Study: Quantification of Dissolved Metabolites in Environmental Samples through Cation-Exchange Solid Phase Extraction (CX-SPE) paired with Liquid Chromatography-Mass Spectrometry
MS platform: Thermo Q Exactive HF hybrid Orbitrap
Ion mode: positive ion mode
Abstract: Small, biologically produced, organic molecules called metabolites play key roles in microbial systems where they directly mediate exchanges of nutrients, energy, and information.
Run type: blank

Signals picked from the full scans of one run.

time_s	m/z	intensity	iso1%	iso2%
571	155.087	8.9e4	-	-
571	215.037	4.5e4	-	-
571	561.082	4.2e4	-	-
571	105.074	4.1e4	-	-
571	243.150	4.1e4	-	-
571	180.102	2.4e4	-	-
571	195.113	2.0e4	-	-
572	158.154	7.6e4	-	-
572	267.168	4.3e4	-	-
573	246.183	4.0e4	-	-
573	112.062	3.3e4	-	-
573	370.963	2.5e4	-	-
573	164.107	2.3e4	-	-
573	277.199	2.3e4	-	-
573	353.207	1.9e4	-	-
573	134.081	1.8e4	-	-
573	439.211	4.7e4	-	-
573	109.102	2.7e4	-	-
573	143.154	2.3e4	-	-
574	183.048	6.4e4	-	-
574	637.089	3.3e4	-	-
574	412.141	3.1e4	-	-
574	426.001	3.1e4	-	-
574	329.280	2.9e4	-	-
574	435.583	2.3e4	-	-
575	148.926	1.0e5	-	-
575	105.111	9.1e4	-	-
575	227.139	2.9e4	-	-
575	315.158	2.6e4	-	-
575	557.148	2.4e4	-	-
575	210.113	2.1e4	-	-
576	579.131	1.6e5	25	-
576	156.954	1.2e5	-	-
576	512.149	6.4e4	36	-
576	473.586	4.8e4	-	-
576	290.919	4.6e4	-	-
576	713.095	4.3e4	-	-
576	257.165	2.7e4	-	-
576	617.691	2.2e4	-	-
576	226.108	2.1e4	-	-
576	369.102	2.0e4	-	-
577	406.604	6.4e4	33	-
577	502.008	5.6e4	-	-
577	121.029	2.2e4	-	-
578	105.045	8.8e4	-	-
578	145.986	2.9e4	-	-
578	209.154	2.2e4	-	-
578	496.222	2.0e4	-	-
578	158.118	1.9e4	-	-
578	230.150	1.7e4	-	-
579	192.102	4.5e4	-	-
579	475.705	2.2e4	-	-
580	358.163	3.1e4	-	-
580	336.147	2.2e4	-	-
580	456.156	2.1e4	-	-
580	67.030	1.7e4	-	-
580	97.065	1.7e4	-	-
581	165.066	5.7e4	-	-
581	445.383	3.3e4	-	-
581	237.076	2.3e4	-	-
581	222.113	2.0e4	-	-
581	186.222	1.8e4	-	-
581	224.100	1.7e4	-	-
582	275.104	2.4e4	-	-
582	118.069	1.9e4	-	-
584	106.053	6.1e4	-	-
584	175.108	3.0e4	-	-
584	172.153	2.5e4	-	-
584	173.092	2.0e4	-	-
584	107.071	1.9e4	-	-
584	298.177	1.9e4	-	-
585	154.098	1.6e5	-	-
585	127.087	1.5e5	-	-
585	136.087	1.4e5	-	-
585	122.072	1.4e5	-	-
585	137.082	1.2e5	-	-
585	151.098	1.1e5	-	-
585	138.103	1.0e5	-	-
585	169.109	1.0e5	-	-
585	168.113	1.0e5	-	-
585	163.098	1.0e5	-	-
585	150.103	9.9e4	-	-
585	117.103	9.3e4	-	-
585	139.098	9.2e4	-	-
585	99.067	8.4e4	-	-
585	101.108	7.7e4	-	-
585	181.109	7.5e4	-	-
585	114.067	7.5e4	-	-
585	123.067	7.1e4	-	-
585	170.093	6.2e4	-	-
585	179.093	6.2e4	-	-
585	167.093	6.2e4	-	-
585	195.124	6.1e4	-	-
585	157.109	5.9e4	-	-
585	155.129	5.9e4	-	-
585	139.087	5.9e4	-	-
585	100.051	5.8e4	-	-
585	183.124	5.5e4	-	-
585	208.119	5.3e4	-	-
585	194.104	5.3e4	-	-
585	141.077	5.0e4	-	-
585	177.114	4.9e4	-	-
585	164.093	4.2e4	-	-
585	207.124	4.1e4	-	-
585	165.077	3.7e4	-	-
585	300.069	3.7e4	-	-
585	196.119	3.6e4	-	-
585	197.140	3.5e4	-	-
585	197.104	3.5e4	-	-
585	220.119	3.3e4	-	-
585	521.217	3.3e4	-	-
585	155.118	3.0e4	-	-
585	185.104	3.0e4	-	-
585	135.067	2.7e4	-	-
585	187.119	2.7e4	-	-
585	222.135	2.6e4	-	-
585	168.077	2.6e4	-	-
585	131.118	2.6e4	-	-
585	179.129	2.5e4	-	-
585	121.076	2.4e4	-	-
585	210.058	2.3e4	-	-
585	68.050	2.2e4	-	-
585	218.103	2.2e4	-	-
585	138.055	1.9e4	-	-
586	153.114	1.2e5	-	-
586	117.066	9.4e4	-	-
586	152.118	7.4e4	-	-
586	184.108	5.7e4	-	-
586	141.102	5.3e4	-	-
586	352.047	4.5e4	-	-
586	182.129	4.3e4	-	-
586	193.109	3.8e4	-	-
586	217.120	3.7e4	-	-
586	192.125	3.6e4	-	-
586	284.161	3.3e4	-	-
586	171.088	3.3e4	-	-
586	142.134	3.2e4	-	-
586	182.093	3.1e4	-	-
586	340.620	3.1e4	-	-
586	191.129	3.0e4	-	-
586	204.125	3.0e4	-	-
586	235.100	3.0e4	-	-
586	137.108	2.8e4	-	-
586	319.055	2.6e4	-	-
586	153.066	2.6e4	-	-
586	199.119	2.4e4	-	-
586	216.124	2.4e4	-	-
586	205.109	2.4e4	-	-
586	182.104	2.4e4	-	-
586	180.088	2.2e4	-	-
586	554.733	2.0e4	-	-
587	147.055	1.7e4	-	-
588	180.160	2.0e4	-	-
588	316.188	1.6e4	-	-
588	102.067	1.8e5	-	-
588	128.118	1.3e5	-	-
588	100.087	1.1e5	-	-
588	89.072	1.1e5	-	-
588	142.098	1.0e5	-	-
588	166.975	9.3e4	-	-
588	144.113	8.1e4	-	-
588	130.134	6.4e4	-	-
588	160.108	5.1e4	-	-
588	167.129	5.0e4	-	-
588	127.098	4.3e4	-	-
588	185.140	3.7e4	-	-
588	475.143	3.2e4	-	-
588	88.088	3.2e4	-	-
588	173.104	2.9e4	-	-
588	86.072	2.9e4	-	-
588	164.118	2.9e4	-	-
588	181.145	2.7e4	-	-
588	127.062	2.4e4	-	-
588	142.061	2.3e4	-	-
588	174.113	2.3e4	-	-
588	132.077	2.2e4	-	-
588	381.110	2.2e4	-	-
588	139.076	2.0e4	-	-
589	130.098	1.7e5	-	-
589	103.087	1.7e5	-	-
589	112.095	8.8e4	-	-
589	105.045	8.5e4	-	-
589	116.082	8.0e4	-	-
589	155.093	7.9e4	-	-
589	139.098	7.7e4	-	-
589	156.113	7.2e4	-	-
589	113.083	4.8e4	-	-
589	98.080	4.5e4	-	-
589	154.134	4.1e4	-	-
589	187.144	2.8e4	-	-
589	79.042	2.6e4	-	-
589	103.051	2.5e4	-	-
589	210.113	2.5e4	-	-
589	462.143	2.4e4	-	-
589	561.082	2.3e4	-	-
589	224.092	2.1e4	-	-
589	158.118	2.0e4	-	-
589	394.234	1.9e4	-	-
589	157.134	1.8e4	-	-
591	256.059	8.2e4	-	-
